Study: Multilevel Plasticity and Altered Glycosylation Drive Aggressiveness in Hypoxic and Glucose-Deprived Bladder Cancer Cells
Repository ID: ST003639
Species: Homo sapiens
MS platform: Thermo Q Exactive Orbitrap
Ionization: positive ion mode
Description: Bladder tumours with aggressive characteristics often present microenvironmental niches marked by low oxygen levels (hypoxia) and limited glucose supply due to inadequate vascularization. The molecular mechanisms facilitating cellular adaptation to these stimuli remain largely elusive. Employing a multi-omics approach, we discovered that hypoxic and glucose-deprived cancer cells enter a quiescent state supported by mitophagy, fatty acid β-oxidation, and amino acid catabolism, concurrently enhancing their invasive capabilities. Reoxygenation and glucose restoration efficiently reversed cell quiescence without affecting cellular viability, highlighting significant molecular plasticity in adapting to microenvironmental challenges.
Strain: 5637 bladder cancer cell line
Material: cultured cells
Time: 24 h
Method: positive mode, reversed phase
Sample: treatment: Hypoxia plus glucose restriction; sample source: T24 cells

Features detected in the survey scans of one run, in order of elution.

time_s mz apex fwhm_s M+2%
899 136.0166 4.0e5 43 -
903 136.0642 4.3e5 16 -
911 135.9802 3.9e5 11 -
915 135.9784 4.3e5 5 -
919 136.0635 4.7e5 22 -
922 136.0166 4.8e5 42 -
924 706.5360 6.8e5 60 -
924 136.0172 3.9e5 23 -
924 979.7188 3.6e5 98 -
928 136.0645 4.3e5 13 -
930 139.0179 4.6e6 15 -
930 185.1147 6.5e5 13 -
930 1001.7015 5.8e5 4 -
930 199.1304 4.9e5 13 -
930 171.0991 3.7e5 8 -
931 288.9217 6.0e6 4 -
931 151.0353 5.8e6 8 -
931 220.9345 4.6e6 5 -
931 104.1074 4.2e6 5 -
931 118.1229 2.9e6 5 -
931 356.9091 1.8e6 4 -
931 90.9772 1.8e6 4 -
931 418.8794 1.4e6 4 -
931 486.8667 8.3e5 4 -
931 334.9145 7.6e5 4 -
931 303.8971 6.8e5 5 -
931 304.8944 6.3e5 8 -
931 261.1307 5.6e5 6 -
931 75.1005 5.4e5 5 -
931 101.0715 4.5e5 8 -
932 125.9864 2.1e7 21 -
932 167.0128 1.7e7 9 -
932 163.1229 5.0e6 5 -
932 255.9440 4.6e6 6 -
932 174.1852 3.5e6 6 -
932 282.9048 2.6e6 5 -
932 173.0785 2.2e6 9 -
932 350.8921 1.8e6 5 -
932 296.9709 1.4e6 5 -
932 214.9174 1.2e6 6 -
932 152.9471 1.2e6 6 -
932 193.9737 1.1e6 5 -
932 239.9665 1.1e6 6 -
932 323.9314 1.0e6 5 -
932 112.9787 9.7e5 16 -
932 154.0049 8.5e5 9 -
932 217.1046 8.3e5 8 -
932 385.9018 7.8e5 5 -
932 412.8625 7.0e5 4 -
932 297.8802 6.6e5 5 -
932 208.0394 5.9e5 6 -
932 480.8500 5.6e5 4 -
932 338.9068 5.6e5 5 -
932 307.9537 5.2e5 5 -
932 365.8677 4.9e5 4 -
932 111.0669 4.8e5 13 -
932 266.9272 4.7e5 5 -
932 344.8752 4.0e5 4 -
932 171.0056 4.0e5 8 -
932 128.0820 3.9e5 6 -
934 130.1591 1.4e7 6 -
934 81.5212 6.3e6 5 -
934 181.9882 4.3e6 15 -
934 270.9194 1.6e6 6 -
934 311.9458 1.0e6 8 -
934 312.9426 8.5e5 11 -
934 139.9879 8.4e5 14 -
934 298.8772 7.0e5 9 -
934 184.9856 5.3e5 11 -
934 82.0229 4.8e5 34 -
934 366.8645 4.8e5 8 -
934 141.9833 4.1e5 14 -
934 339.9035 3.8e5 8 -
935 153.9933 3.9e6 18 -
935 109.5220 3.6e6 15 -
935 111.0206 9.8e5 13 -
935 115.9643 5.5e5 5 -
935 156.9908 5.2e5 13 -
935 91.0281 4.6e5 38 -
935 112.0183 4.0e5 14 -
936 301.1408 3.2e6 14 -
936 271.9163 2.2e6 19 -
936 82.0144 6.7e5 39 -
936 157.0835 5.4e5 10 -
936 317.1147 4.9e5 9 -
936 190.9793 3.8e5 11 -
936 121.9582 3.8e5 6 -
936 129.0523 3.4e5 8 -
937 81.5212 6.3e6 19 -
937 109.0228 9.0e5 26 -
937 178.9907 5.6e5 12 -
939 110.0204 1.2e7 27 -
939 89.5073 5.9e6 6 -
939 145.0352 5.8e6 16 7
939 144.9821 5.6e6 13 44
939 110.5221 1.0e6 9 -
939 155.9935 9.0e5 31 -
939 125.9643 5.0e5 26 -
939 205.9717 4.4e5 7 -
939 300.9203 4.3e5 19 -
940 194.9661 5.4e6 9 8
940 166.9711 1.9e6 6 -
940 165.9829 5.4e5 17 -
941 102.0135 1.0e7 6 -
941 222.9609 1.1e6 14 -
942 231.9708 1.4e6 16 -
942 203.9760 1.3e6 15 -
942 162.0705 6.8e5 16 -
944 143.0396 4.5e7 21 -
944 246.9461 7.0e5 19 -
944 113.9666 6.2e5 6 -
944 215.9933 4.5e5 17 -
945 247.9431 3.1e6 20 -
945 219.9483 1.7e6 17 -
945 144.0236 1.1e6 28 -
945 138.9953 7.9e5 33 -
947 147.0344 5.7e5 25 -
947 143.0846 3.4e5 10 -
949 154.9902 2.1e7 30 -
949 152.9949 1.4e6 31 -
950 120.0238 1.8e7 19 1
950 102.0135 1.2e7 14 -
950 110.5221 9.6e5 19 -
950 193.0652 6.1e5 40 -
951 197.0009 4.3e5 36 -
952 299.9125 4.2e5 23 -
954 89.5074 9.0e6 30 -
954 88.5097 5.9e5 37 -
955 214.0399 7.6e5 18 -
955 99.0142 6.1e5 46 -
956 111.9848 1.1e6 25 -
956 246.9354 8.6e5 26 -
956 90.0090 5.2e5 30 -
957 171.9929 1.6e7 18 -
957 169.9773 4.3e6 25 3
957 199.9878 9.9e5 28 -
958 113.9640 3.5e7 83 -
958 169.9976 1.0e6 23 -
958 149.9561 5.7e5 22 -
961 275.8888 1.4e6 40 -
961 195.9246 6.6e5 30 -
962 109.0228 3.9e5 7 -
966 141.9586 1.2e7 30 -
966 163.0389 5.8e6 28 -
966 89.5075 5.7e6 5 -
966 110.5221 3.4e5 10 -
967 222.0185 7.0e5 40 -
967 303.8836 3.5e5 50 -
968 148.9770 8.6e6 20 -
981 136.0306 3.6e5 14 -
981 113.9708 3.5e5 13 -
983 163.0389 6.7e6 17 -
983 136.0123 3.7e5 15 -
983 113.9569 3.4e5 16 -
990 163.0389 7.1e6 34 -
1005 99.0142 3.8e5 15 -
1007 79.0219 4.0e6 83 -
1011 136.0247 4.9e5 5 -
1018 84.0814 3.3e6 81 -
1023 163.0389 7.3e6 55 -
1025 99.0141 3.5e5 13 -
1035 99.0142 3.9e5 6 -
1062 113.9664 4.4e5 8 -
1067 89.5074 3.2e6 55 -
